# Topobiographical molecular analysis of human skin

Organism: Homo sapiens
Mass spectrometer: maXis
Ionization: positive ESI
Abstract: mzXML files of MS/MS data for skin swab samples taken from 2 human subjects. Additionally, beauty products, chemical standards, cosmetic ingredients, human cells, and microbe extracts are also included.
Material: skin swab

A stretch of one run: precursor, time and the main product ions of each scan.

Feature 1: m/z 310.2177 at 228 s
{"msms": [[193.160,100],[275.201,59],[211.166,57],[155.108,40],[119.086,38],[293.210,38],[189.126,33],[151.075,30],[175.149,30],[113.059,27],[210.150,27],[167.069,25],[228.162,25],[109.029,24]]}

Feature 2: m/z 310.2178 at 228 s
{"msms": [[211.166,100],[275.197,88],[155.106,75],[149.023,74],[193.157,65],[100.076,51],[128.110,48],[105.065,47],[135.115,45],[137.096,45],[293.216,44],[151.078,42],[207.134,42],[212.171,41]]}

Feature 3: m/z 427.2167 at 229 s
{"msms": [[185.117,100],[125.096,81],[425.213,79],[393.224,77],[425.259,77],[217.111,65],[263.113,65],[107.052,60],[117.053,60],[152.112,60],[227.067,60],[235.170,60],[246.158,58],[309.873,58]]}

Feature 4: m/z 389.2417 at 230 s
{"msms": [[195.115,100],[387.200,16],[210.149,14],[387.145,12],[214.132,11],[336.231,10],[167.037,9],[235.118,9],[357.127,8],[373.198,8],[387.100,8],[98.102,8],[153.072,8],[307.226,7]]}

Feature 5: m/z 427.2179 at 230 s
{"msms": [[425.218,100],[133.087,84],[395.240,53],[296.710,51],[105.034,46],[107.087,44],[167.108,44],[271.054,44],[421.067,44],[245.127,42],[333.141,42],[112.074,40],[172.113,40],[215.110,40]]}

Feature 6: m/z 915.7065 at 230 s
{"msms": [[789.999,100],[677.976,55],[657.980,43],[187.071,41],[565.964,41],[119.083,37],[215.138,36],[141.067,34],[492.205,34],[254.144,32],[129.101,31],[321.933,31],[185.125,30],[655.969,29]]}

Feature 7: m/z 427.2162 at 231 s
{"msms": [[425.214,100],[210.150,29],[235.130,28],[175.086,23],[424.270,22],[140.087,21],[177.114,21],[135.064,20],[125.058,19],[138.066,19],[151.042,19],[169.090,19],[182.067,18],[235.081,18]]}

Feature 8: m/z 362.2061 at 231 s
{"msms": [[318.122,100],[163.075,76],[304.117,37],[105.033,35],[319.125,31],[332.136,21],[261.188,20],[342.161,17],[123.076,15],[191.105,14],[243.185,14],[167.067,14],[326.871,14],[95.050,13]]}

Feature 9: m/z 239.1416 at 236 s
{"msms": [[163.076,100],[105.034,73],[164.079,25],[147.042,9],[165.087,8],[131.055,7],[113.044,7],[95.084,6],[158.987,6],[194.170,6],[237.105,6],[139.114,6],[173.011,6],[135.045,6]]}

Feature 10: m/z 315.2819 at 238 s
{"msms": [[212.201,100],[149.058,15],[213.202,11],[105.030,4]]}

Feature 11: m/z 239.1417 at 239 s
{"msms": [[163.076,100],[105.033,40],[164.078,12]]}

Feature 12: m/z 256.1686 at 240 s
{"msms": [[163.075,100],[105.033,19],[164.077,17]]}
